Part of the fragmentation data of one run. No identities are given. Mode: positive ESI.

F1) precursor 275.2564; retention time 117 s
strong (>30%): 240.1590 162.9538 107.0711 98.9768
medium (5-30%): 59.0647

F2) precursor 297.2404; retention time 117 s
strong (>30%): 297.2390 280.1625 206.0871 150.0254 149.0229
medium (5-30%): 205.0849
weak (<5%): 279.2300 181.0984 122.0355 121.0257

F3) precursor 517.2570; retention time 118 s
strong (>30%): 517.2584 458.2862
medium (5-30%): 457.3170 457.2816 414.2721 413.2575 399.0743 164.9525 119.0870 59.0632

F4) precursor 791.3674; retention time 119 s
strong (>30%): 513.2134 457.1519
medium (5-30%): 532.3141 301.1428
weak (<5%): 731.3090 533.3550 510.3912 300.2889 283.2990 184.0746

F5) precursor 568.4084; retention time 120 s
strong (>30%): 510.3557
medium (5-30%): 568.4111 492.3427 184.0730
weak (<5%): 104.1071

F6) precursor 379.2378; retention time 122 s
strong (>30%): 250.0863 232.0743
medium (5-30%): 379.2387 362.2181 319.1960 204.0796
weak (<5%): 182.0902 157.0264 101.1167 71.0892

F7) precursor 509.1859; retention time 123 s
strong (>30%): 509.1867
medium (5-30%): 492.2192 453.1243 397.0623 223.0533
weak (<5%): 453.1551 435.1693 380.0943 379.1066 141.0662

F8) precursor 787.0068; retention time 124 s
strong (>30%): 787.0185 532.3369
medium (5-30%): 533.3414 510.3683 510.3531 473.2653 473.2492
weak (<5%): 548.3333 532.3825 511.3541

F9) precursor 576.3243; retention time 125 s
strong (>30%): 576.3252
medium (5-30%): 531.2736 119.0855 88.1131
weak (<5%): 411.1814 397.2021 307.1198 263.1275 235.1467 133.0641

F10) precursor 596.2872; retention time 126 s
strong (>30%): 596.2873
medium (5-30%): 184.0724 88.1128
weak (<5%): 594.3955 566.2919 552.2010 536.2101 476.2379 293.1764 104.1092

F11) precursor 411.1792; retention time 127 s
strong (>30%): 411.1795 133.0646
medium (5-30%): 394.2338 394.1973 393.3543 369.1194 351.1930 296.1831 215.1132 59.0645

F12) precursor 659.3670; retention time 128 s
strong (>30%): 659.3694 129.1018
medium (5-30%): 87.0550
weak (<5%): 623.2515 599.1692 553.2605 460.2943 381.2964 129.1371 128.1143

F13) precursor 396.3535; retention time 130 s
strong (>30%): 379.3300 295.1948
medium (5-30%): 396.3583 379.2859 355.2177 336.2193 197.1268 196.1235 195.1239
weak (<5%): 296.2033

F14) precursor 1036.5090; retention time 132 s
strong (>30%): 1036.5094 548.2979 531.2726
medium (5-30%): 397.1980
weak (<5%): 506.2488 489.2175 411.1790 307.1185 119.0853

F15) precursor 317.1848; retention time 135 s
strong (>30%): 317.1872
medium (5-30%): 300.2666 299.1896 257.2477
weak (<5%): 300.3040 300.1598 299.1703 282.2724 256.9578 255.2326

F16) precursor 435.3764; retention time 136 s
strong (>30%): 435.3730
medium (5-30%): 377.1997 295.1927 229.0025 183.0407 165.0301 59.0619
weak (<5%): 417.1635 377.1816 117.0098

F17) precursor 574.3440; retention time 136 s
strong (>30%): 574.3467 279.1596 205.0856 149.0226
medium (5-30%): 454.1894 296.1873
weak (<5%): 557.2896 453.2039 453.1835 184.0747

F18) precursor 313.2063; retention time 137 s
strong (>30%): 295.1930 149.0229 91.0550
medium (5-30%): 205.0848
weak (<5%): 281.2469 263.2324 253.2578 211.0996 121.1005 121.0314

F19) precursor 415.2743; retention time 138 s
strong (>30%): 295.1944
medium (5-30%): 355.2181 119.0856
weak (<5%): 366.3127 355.1555 313.2112 313.1941 296.1960 294.2715 135.0780

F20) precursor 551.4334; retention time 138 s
strong (>30%): 534.2850 295.1963
medium (5-30%): 491.1426 414.2035 310.1359 309.1393 184.0708 135.0843 133.0646 119.0840

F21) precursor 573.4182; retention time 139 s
strong (>30%): 453.1853
medium (5-30%): 571.5828 513.2333 513.1315 385.2930 301.1438 295.0905 261.0392 199.1007 59.0637

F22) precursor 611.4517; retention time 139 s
strong (>30%): 551.4319 524.3688 295.1922
medium (5-30%): 611.4445 355.2161 333.1639 316.2505 301.1392 184.0708
weak (<5%): 506.3539

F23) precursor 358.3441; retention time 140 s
strong (>30%): 341.0927 59.0622
medium (5-30%): 341.2751 341.2026 295.2328 256.9644
weak (<5%): 341.3062 265.0657 229.0406 152.0609

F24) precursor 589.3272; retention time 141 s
strong (>30%): 589.3267
medium (5-30%): 59.0623
weak (<5%): 587.4420 531.2774 459.3047 311.2556

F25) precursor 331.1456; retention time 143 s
strong (>30%): 331.1466 235.1488 220.1243
medium (5-30%): 314.2800 314.1474 251.1465 236.1184 225.0662 205.0851 91.0553

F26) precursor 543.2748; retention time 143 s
strong (>30%): 543.2776 506.3610
medium (5-30%): 513.8128 459.2171 439.2256 330.2118 329.1977 328.2048 104.1082 59.0638

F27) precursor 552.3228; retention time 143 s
strong (>30%): 552.3242
medium (5-30%): 535.2926 496.3435 476.2301 184.0725 88.1121
weak (<5%): 494.2427 449.2703 331.1428 235.1505

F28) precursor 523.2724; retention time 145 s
strong (>30%): 523.2755
medium (5-30%): 506.3715 403.2177 59.0626
weak (<5%): 492.8063 463.3120 463.2271 463.2148 235.1469 184.0736

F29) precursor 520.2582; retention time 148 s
strong (>30%): 503.2329 433.1540 377.0942
medium (5-30%): 479.1989 459.2138 321.0289 184.0741 147.0206
weak (<5%): 503.3356 477.2414

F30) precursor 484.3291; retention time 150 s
strong (>30%): 484.3282 343.3107
medium (5-30%): 466.3217 342.3064 341.3066
weak (<5%): 467.3832 423.2798 364.2667 312.3169 310.3120

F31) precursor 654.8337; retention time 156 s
strong (>30%): 637.3041 581.2422
medium (5-30%): 638.3101 582.2466 525.1794
weak (<5%): 654.8311 526.1837 469.1165 393.0848 337.0236

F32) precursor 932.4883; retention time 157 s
strong (>30%): 654.3315 637.3042
medium (5-30%): 932.4794 581.2448
weak (<5%): 279.1580

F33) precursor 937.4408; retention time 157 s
strong (>30%): 937.4376 659.2877 301.1404

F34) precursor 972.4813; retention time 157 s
strong (>30%): 972.4811 654.3312 637.3041
medium (5-30%): 581.2416
weak (<5%): 638.3087 525.1746

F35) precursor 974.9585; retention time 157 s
strong (>30%): 974.9576 659.2852 637.3064
medium (5-30%): 966.4459 654.3316 639.3087 638.3135 581.2426
weak (<5%): 660.2958 640.3127

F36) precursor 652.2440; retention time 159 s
strong (>30%): 635.2902
weak (<5%): 644.3083 643.3140 637.2988 637.2594 635.3956 579.2137 443.2661 185.0803 184.0719

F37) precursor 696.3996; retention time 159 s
strong (>30%): 637.3049 581.2416 59.0626
medium (5-30%): 694.1347 638.3168 525.1768 60.0652

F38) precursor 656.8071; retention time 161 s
strong (>30%): 656.8131 639.3125 637.3048 583.2479
medium (5-30%): 654.3307 582.2478 581.2421 527.1868 525.1786
weak (<5%): 640.3145

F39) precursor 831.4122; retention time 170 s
strong (>30%): 553.2556
medium (5-30%): 831.4119
weak (<5%): 813.5394 419.1877 301.1386 184.0715

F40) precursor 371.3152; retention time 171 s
strong (>30%): 371.3115 353.3078 59.0618
medium (5-30%): 354.3716 354.3491 354.3217 336.2986 310.3027 268.9733 129.0550

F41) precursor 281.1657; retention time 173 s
strong (>30%): 151.0281 150.0269 149.0228
medium (5-30%): 281.1682 207.0903 206.0918 205.0868 122.0288
weak (<5%): 239.1551 121.0267

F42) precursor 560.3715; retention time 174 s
strong (>30%): 560.3698
medium (5-30%): 501.3063 501.2889
weak (<5%): 543.3926 525.3715 501.3314 355.3185 146.9823 104.1049 59.0668

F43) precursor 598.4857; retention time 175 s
strong (>30%): 598.4904
medium (5-30%): 581.4627 59.0623
weak (<5%): 539.2545 539.2290 456.1380 303.2953 177.1114 133.0857 89.0583

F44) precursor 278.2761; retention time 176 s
strong (>30%): 205.0874 158.0118 149.0225
medium (5-30%): 261.2421 243.1306 218.0712 115.0726 98.9751
weak (<5%): 243.1598 237.0820

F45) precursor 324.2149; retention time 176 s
strong (>30%): 324.2131 149.0218
medium (5-30%): 307.1791 289.2121 289.1641 282.1568 279.1601 279.1468 205.0884
weak (<5%): 121.0245

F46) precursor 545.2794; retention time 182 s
strong (>30%): 545.2770 435.1670
medium (5-30%): 379.1033 229.0006 183.0422
weak (<5%): 361.1053 165.0329 144.9391

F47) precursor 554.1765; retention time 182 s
strong (>30%): 371.1006 355.0698
medium (5-30%): 554.1756 537.1523 420.1852 281.0517 266.9993 223.0632 207.0338
weak (<5%): 341.0248

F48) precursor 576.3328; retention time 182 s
strong (>30%): 576.3308 531.2770
medium (5-30%): 516.2186 397.2007 388.3074 387.3046 281.1686 279.1554 263.1327 119.0845

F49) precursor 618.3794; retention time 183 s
strong (>30%): 618.3767 88.1119
medium (5-30%): 531.2817
weak (<5%): 600.3934 573.3356 531.2535 477.3585 455.3237 119.0827 88.0757

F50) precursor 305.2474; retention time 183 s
strong (>30%): 270.2142 245.1260 142.0778 119.0823 114.0614 59.0608
medium (5-30%): 288.1396 287.1856 222.0687 207.1669

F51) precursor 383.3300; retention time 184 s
strong (>30%): 383.3297
medium (5-30%): 323.2263 301.1420
weak (<5%): 365.3519 365.3341 351.2855 324.3273 309.2079 81.0711 59.0618

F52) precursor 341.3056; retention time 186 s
strong (>30%): 341.3008 323.2244 59.0630
medium (5-30%): 323.3272 291.2663 281.2775 247.0418 228.0963 152.0605 113.0539

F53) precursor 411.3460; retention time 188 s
strong (>30%): 351.3092 329.2384
medium (5-30%): 411.3428 379.3218 379.2887
weak (<5%): 393.3810 393.3446 393.3124 376.3295 323.2503

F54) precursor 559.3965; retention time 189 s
strong (>30%): 559.3986
medium (5-30%): 542.4095 59.0623
weak (<5%): 524.4438 503.1569 499.3901 499.2656 499.1772 475.0389 445.9585

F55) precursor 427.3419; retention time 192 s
strong (>30%): 427.3399
medium (5-30%): 307.2487
weak (<5%): 410.3465 409.2728 371.2004 368.2897 367.2991 367.2688 326.2324 149.0188

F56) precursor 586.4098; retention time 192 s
strong (>30%): 586.4106 569.3785 302.3066
medium (5-30%): 466.2388 435.3072 135.0831 119.0842
weak (<5%): 301.9293 273.2568 133.1031

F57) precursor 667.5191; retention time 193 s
strong (>30%): 667.5173
medium (5-30%): 607.4929 323.2246 309.2094
weak (<5%): 383.2501 341.2306

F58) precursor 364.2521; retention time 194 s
strong (>30%): 329.2941 323.2252
medium (5-30%): 364.2515 347.3071
weak (<5%): 341.2352 328.2923 327.2909 255.2575 254.2585 253.2573

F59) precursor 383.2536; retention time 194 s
strong (>30%): 383.2540 323.2258
medium (5-30%): 301.1404
weak (<5%): 365.3365 341.2380 324.3349 324.2290 322.1963 135.1162

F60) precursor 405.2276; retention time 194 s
strong (>30%): 405.2276 323.2237
medium (5-30%): 364.2571
weak (<5%): 345.2244 341.2419

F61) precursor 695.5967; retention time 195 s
strong (>30%): 580.5384 351.3076
medium (5-30%): 695.5885 635.5061 350.3071 329.2437 59.0621
weak (<5%): 408.2731 368.2838 367.2751

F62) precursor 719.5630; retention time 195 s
strong (>30%): 413.2665
medium (5-30%): 675.5138 675.4772 659.4802 659.2803 375.2843 329.2480 329.2327 329.1605 184.0718

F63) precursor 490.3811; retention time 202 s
strong (>30%): 490.3848 455.3365 313.2739
medium (5-30%): 473.3509 100.1120
weak (<5%): 441.3326 430.2172 217.1080 143.0744 111.0437

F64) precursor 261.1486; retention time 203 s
strong (>30%): 200.0557 141.0032 139.9963 98.9760
medium (5-30%): 184.0907 159.0306 158.9926

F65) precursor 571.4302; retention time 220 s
strong (>30%): 571.4314
medium (5-30%): 562.9165 413.2634
weak (<5%): 536.4440 301.1410 293.2083 177.1129 133.0849 89.0596 59.0628

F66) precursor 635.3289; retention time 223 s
strong (>30%): 635.3248
medium (5-30%): 579.2623 523.2013 467.1372
weak (<5%): 618.4341 361.0952 271.2051 223.0538 219.1754 163.1108

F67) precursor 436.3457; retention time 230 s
strong (>30%): 436.3432 391.2830
medium (5-30%): 419.3649 377.1264 279.1613 149.0229
weak (<5%): 419.3189 261.0394 167.0332 113.1343

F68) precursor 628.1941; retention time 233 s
strong (>30%): 628.1946 371.1014 355.0697
medium (5-30%): 593.1616 445.1193 429.0869 341.0195 281.0511 266.9976 223.0627

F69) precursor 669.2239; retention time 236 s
strong (>30%): 669.2216
medium (5-30%): 59.0627
weak (<5%): 609.2263 413.2659 391.3187 279.1011 279.0836 219.1736

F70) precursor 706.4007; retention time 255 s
strong (>30%): 706.4030
medium (5-30%): 184.0694 88.1129
weak (<5%): 689.4626 688.5292 671.4518 671.4088 565.4271 428.2836 427.2918

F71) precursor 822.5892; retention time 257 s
strong (>30%): 804.5542 184.0726

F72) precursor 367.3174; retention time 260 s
strong (>30%): 367.3199 89.1161 88.1124
medium (5-30%): 322.3083
weak (<5%): 335.3242 325.1966 280.0966 279.1499 262.9989 88.0780

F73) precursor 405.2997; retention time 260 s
strong (>30%): 149.0231
medium (5-30%): 323.2308 275.1608 261.1618 163.0402 127.1458 85.0983 71.0934 71.0870 57.0755

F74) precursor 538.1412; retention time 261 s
strong (>30%): 521.1154 281.0504 223.0629 207.0319
medium (5-30%): 520.3887 503.1103 397.3692 299.0619 297.0790
weak (<5%): 397.3861

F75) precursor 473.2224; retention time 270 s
strong (>30%): 473.2201 417.1585
medium (5-30%): 361.0981 147.0202
weak (<5%): 413.2657 305.0333 229.0041 210.9902 165.0312 147.1161

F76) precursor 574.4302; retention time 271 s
strong (>30%): 574.4360 455.3402 427.3058 399.2682 279.1588 149.0231
medium (5-30%): 557.3307 501.2638 296.1847 205.0858

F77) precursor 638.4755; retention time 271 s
strong (>30%): 621.3113
medium (5-30%): 565.2477 509.1862 301.1404
weak (<5%): 453.1210 335.1761 279.1149 271.2062 223.0504

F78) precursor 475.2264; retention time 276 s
strong (>30%): 475.2277 419.1637 418.1615
medium (5-30%): 417.1582 363.1025 147.0197
weak (<5%): 363.1924 362.0998 335.1745 148.0241

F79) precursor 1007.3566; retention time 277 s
strong (>30%): 1007.3547
medium (5-30%): 951.2961 895.2338
weak (<5%): 963.2769 963.1542 947.4991 643.2985 622.2941 479.0822 387.2001

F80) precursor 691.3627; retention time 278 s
strong (>30%): 691.3586
medium (5-30%): 413.2671 301.1410 71.0621
weak (<5%): 640.7649 629.1919 593.5399 572.2973 300.1824

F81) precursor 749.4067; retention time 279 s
strong (>30%): 749.4044 129.1020
medium (5-30%): 643.2961 184.0728 87.0556
weak (<5%): 731.5418 708.2454 708.2242 621.3094 129.1412

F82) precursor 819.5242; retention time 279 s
strong (>30%): 819.5242
medium (5-30%): 385.2719 361.2713 337.2731
weak (<5%): 801.5265 759.4830 661.2640 643.2976 199.1465 184.0746

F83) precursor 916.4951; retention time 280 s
strong (>30%): 638.3344 621.3099
medium (5-30%): 916.4846 565.2479
weak (<5%): 647.5013 509.1875 335.1741

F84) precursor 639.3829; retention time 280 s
strong (>30%): 622.3126 566.2504
medium (5-30%): 621.3105 565.2478 510.1882 509.1848 454.1259 453.1224 336.1808 335.1774

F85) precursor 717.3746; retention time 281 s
strong (>30%): 717.3800
medium (5-30%): 184.0738 97.0769
weak (<5%): 659.2402 621.3203 621.2939 96.9209

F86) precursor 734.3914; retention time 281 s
strong (>30%): 734.3958 621.3083
medium (5-30%): 509.1878 184.0732
weak (<5%): 609.2487 565.2485 545.4457 453.1280 433.1598 114.0931

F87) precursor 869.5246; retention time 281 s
strong (>30%): 869.5271 387.2881 385.2742
medium (5-30%): 851.5878 697.5217 684.4986 643.2974 184.0729
weak (<5%): 851.5434 833.5427

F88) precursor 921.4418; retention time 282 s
strong (>30%): 921.4426 643.2940
medium (5-30%): 301.1405

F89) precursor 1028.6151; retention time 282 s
strong (>30%): 638.3354 621.3100
medium (5-30%): 1028.6124 565.2466
weak (<5%): 509.1822 391.2861

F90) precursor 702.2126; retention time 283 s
strong (>30%): 702.2136 445.1184 429.0886 371.1005 355.0706
medium (5-30%): 667.1773 644.2988 341.0189 281.0505 223.0642

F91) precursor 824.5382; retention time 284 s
strong (>30%): 806.5654
medium (5-30%): 665.5151 184.0731
weak (<5%): 748.4921 704.3017 683.5234 647.5048 621.3106 585.4468 325.2729

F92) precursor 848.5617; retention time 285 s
strong (>30%): 830.5700 184.0737
weak (<5%): 789.5008 665.5250 644.2936 643.2842 621.3253 621.2975 509.1804 349.2726

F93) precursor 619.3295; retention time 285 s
strong (>30%): 602.3480 601.4996 601.4269 531.4388 337.1492 265.0960
medium (5-30%): 531.4827 495.2353 477.1668 396.3903

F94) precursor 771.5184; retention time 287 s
strong (>30%): 771.5273 337.2731
medium (5-30%): 735.5203 339.2855
weak (<5%): 754.5430 727.3457 712.4362 588.4623 335.2634 335.2477

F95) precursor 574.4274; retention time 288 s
strong (>30%): 574.4319 455.3382 427.3040 279.1581 205.0839 149.0217
weak (<5%): 557.4188 539.4144 343.2506 296.1866

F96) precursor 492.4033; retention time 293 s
strong (>30%): 492.4020 102.1273
weak (<5%): 475.3083 433.2691 391.2869 279.1630 149.0253 101.1073 74.0986 60.0832

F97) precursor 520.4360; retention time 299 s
strong (>30%): 520.4409 88.1129
medium (5-30%): 503.3060 177.1133 130.1623 130.1544 102.1260
weak (<5%): 503.3375 165.0869 88.0780

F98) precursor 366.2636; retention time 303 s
strong (>30%): 88.1129
medium (5-30%): 366.2649
weak (<5%): 284.2944 279.0938

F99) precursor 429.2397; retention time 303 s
strong (>30%): 429.2403
medium (5-30%): 412.3865 165.0882
weak (<5%): 412.3975 412.3559 411.3242 388.3456 205.1236 165.1024 59.0606

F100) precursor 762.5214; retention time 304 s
strong (>30%): 762.5150 573.4855
medium (5-30%): 745.5022 621.4832 184.0730
weak (<5%): 744.5202 704.5095 703.4219 579.4354 313.2691

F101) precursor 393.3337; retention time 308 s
strong (>30%): 393.3288 151.0275 150.0256 149.0232
medium (5-30%): 280.1652 263.1535 169.0384 168.0377 167.0339 71.0873

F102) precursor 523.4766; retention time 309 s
strong (>30%): 523.4793
medium (5-30%): 491.3952 423.3133 215.0810 159.0803 132.1372 59.0647
weak (<5%): 413.2880 413.2636 107.0486

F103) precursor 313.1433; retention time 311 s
strong (>30%): 313.1398 149.0233 91.0553
medium (5-30%): 295.2100 222.1217 205.0850
weak (<5%): 296.1892 227.9228 121.0289 121.0210

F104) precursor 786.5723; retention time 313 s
strong (>30%): 786.5747 728.5240
medium (5-30%): 184.0725
weak (<5%): 645.5066 645.4814

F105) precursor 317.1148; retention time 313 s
strong (>30%): 317.1150
medium (5-30%): 256.9650
weak (<5%): 300.1945 300.1407 300.0979 282.2180 239.1387 214.0791 98.9768 88.1108

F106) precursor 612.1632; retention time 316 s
strong (>30%): 612.1640 355.0705 297.0834 281.0520
medium (5-30%): 595.1413 373.0913 371.1018 299.0634 223.0649 207.0323

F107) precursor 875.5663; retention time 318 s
strong (>30%): 816.4656 692.4731
medium (5-30%): 815.4365 691.4630 650.5204
weak (<5%): 670.4948

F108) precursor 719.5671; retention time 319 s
strong (>30%): 719.5685
medium (5-30%): 184.0712
weak (<5%): 701.4974 660.4014 578.5030 497.2849 441.3073 441.2916 301.1429 186.0779

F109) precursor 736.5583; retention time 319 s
strong (>30%): 678.5057
medium (5-30%): 595.4745 184.0722
weak (<5%): 719.4962

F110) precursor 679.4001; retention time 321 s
strong (>30%): 184.0724
medium (5-30%): 621.3414 185.0749 59.0626
weak (<5%): 677.3438

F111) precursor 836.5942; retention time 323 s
strong (>30%): 778.5388 651.5259
medium (5-30%): 650.5217 184.0725
weak (<5%): 819.5417 649.5203 576.5073

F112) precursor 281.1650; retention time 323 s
strong (>30%): 281.1660 151.0283 150.0267 149.0228
medium (5-30%): 207.0922 206.0907 205.0854
weak (<5%): 123.0327 122.0299 121.0233

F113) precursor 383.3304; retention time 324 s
strong (>30%): 383.3318
medium (5-30%): 366.3710 301.1411
weak (<5%): 365.3363 365.3089 351.3196 349.3515 349.3313 254.2470 95.0880

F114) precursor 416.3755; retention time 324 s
strong (>30%): 399.3497 367.3171
medium (5-30%): 143.0716 129.0535 111.0434
weak (<5%): 399.2477 381.3378 255.1976 115.0745 88.1118

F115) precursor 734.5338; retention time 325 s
strong (>30%): 717.5126 616.1688 593.4518 197.0816 184.0742
medium (5-30%): 699.5217 699.4918 685.4651 237.1083 203.1791

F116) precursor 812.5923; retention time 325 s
strong (>30%): 754.5380 671.4943
medium (5-30%): 670.4902 669.4867 184.0725
weak (<5%): 779.5500 627.5251 387.2829 386.2753 385.2715

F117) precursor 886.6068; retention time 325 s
strong (>30%): 828.5558 701.5489
medium (5-30%): 184.0729
weak (<5%): 801.5190 700.5361 699.5332 626.5225

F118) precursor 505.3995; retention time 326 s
strong (>30%): 505.4015 59.0632
medium (5-30%): 470.3560
weak (<5%): 487.4654 487.4498 473.4174 470.3728 149.0227

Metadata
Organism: Mus musculus
Study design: Tibialis anterior muscle from wild type mice and mdx/mTR mice, a model of muscular dystrophy, was profiled by metabolomics and shotgun lipidomics. The two genotype groups (6 mice each) are compared.
Material: tibialis anterior skeletal muscle
Health: muscular dystrophy model
Method: positive mode
Genotype: mdx/mTR mutant
Dataset: Metabolomics Workbench ST000753 - GNPS - Comparison of the metabolome and lipidome of wild type and mdx/mTR mice
Accession: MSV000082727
